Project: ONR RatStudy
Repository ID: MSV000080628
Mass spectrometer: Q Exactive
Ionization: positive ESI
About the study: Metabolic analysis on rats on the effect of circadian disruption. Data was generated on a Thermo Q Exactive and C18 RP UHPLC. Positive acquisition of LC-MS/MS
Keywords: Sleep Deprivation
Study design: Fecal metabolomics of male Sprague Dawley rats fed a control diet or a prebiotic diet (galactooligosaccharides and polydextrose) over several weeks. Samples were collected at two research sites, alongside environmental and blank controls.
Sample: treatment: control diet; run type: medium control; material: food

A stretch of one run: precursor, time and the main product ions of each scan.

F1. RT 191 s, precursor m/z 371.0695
 ProductMz  Rel. Int.
---------------------
   291.113        999
   289.097        597
   292.115        202
   290.100        141
   371.070         71
    91.058         61
   285.009         31
   147.065         22
    73.047         21

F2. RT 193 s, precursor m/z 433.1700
 ProductMz  Rel. Int.
---------------------
   433.174        999
   149.023        115
    71.086         70
    85.101         49
   410.940         32
    90.977         30

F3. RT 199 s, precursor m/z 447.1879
 ProductMz  Rel. Int.
---------------------
   447.189        999
   149.023        239
   360.028         96
    91.057         91
   127.112         49
   120.991         49
    85.102         48
    74.979         37

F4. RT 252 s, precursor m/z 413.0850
 ProductMz  Rel. Int.
---------------------
   303.090        999
   367.053        984
   321.101        250
   304.093        220
   385.062        133
   285.079         99
   368.056         94
   307.124         63
   267.071         60
   111.910         59
    83.993         48

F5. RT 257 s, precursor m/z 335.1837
 ProductMz  Rel. Int.
---------------------
   335.184        999
    90.977         72
   233.150         64
   330.924         60
   100.894         45
   121.072         42

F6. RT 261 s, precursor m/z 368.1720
 ProductMz  Rel. Int.
---------------------
   368.172        999
   312.108        115
    90.977         78
   208.893         21
   256.047         20
   100.126         19
   295.807         19
    50.073         16

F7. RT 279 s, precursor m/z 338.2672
 ProductMz  Rel. Int.
---------------------
   338.266        999
   232.929        107
   297.775         23
    82.945         20

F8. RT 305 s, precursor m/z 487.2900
 ProductMz  Rel. Int.
---------------------
   487.288        999
   119.086        202
   419.178         59
    64.978         58
   324.912         56
   353.901         50

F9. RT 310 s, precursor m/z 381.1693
 ProductMz  Rel. Int.
---------------------
   381.170        999
   339.160        819
   297.148        766
   340.162        223
   298.151        161
   341.208        151
   145.043         79
    80.948         42
   102.900         36
   227.796         35
   248.717         35

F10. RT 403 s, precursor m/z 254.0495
 ProductMz  Rel. Int.
---------------------
   195.013        999
    87.044        246
   212.041        169
   194.055        164
   213.114        163
   172.088        157
    64.978        153
   152.007        145
   163.949        108

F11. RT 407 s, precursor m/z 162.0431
 ProductMz  Rel. Int.
---------------------
   162.043        999
   139.027        849
   121.016        719
    90.977        200
   122.071        100
    73.029         56
   140.082         42
    98.000         39
   121.076         39
   122.000         35
   116.071         31
   122.084         28
   123.079         25
   135.092         23

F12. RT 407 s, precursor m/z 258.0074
 ProductMz  Rel. Int.
---------------------
    87.977        999
   104.008        800
   190.020        324
    90.977        191
   147.014        172
   105.004        105
   189.013         32
   153.847         24
   120.109         22
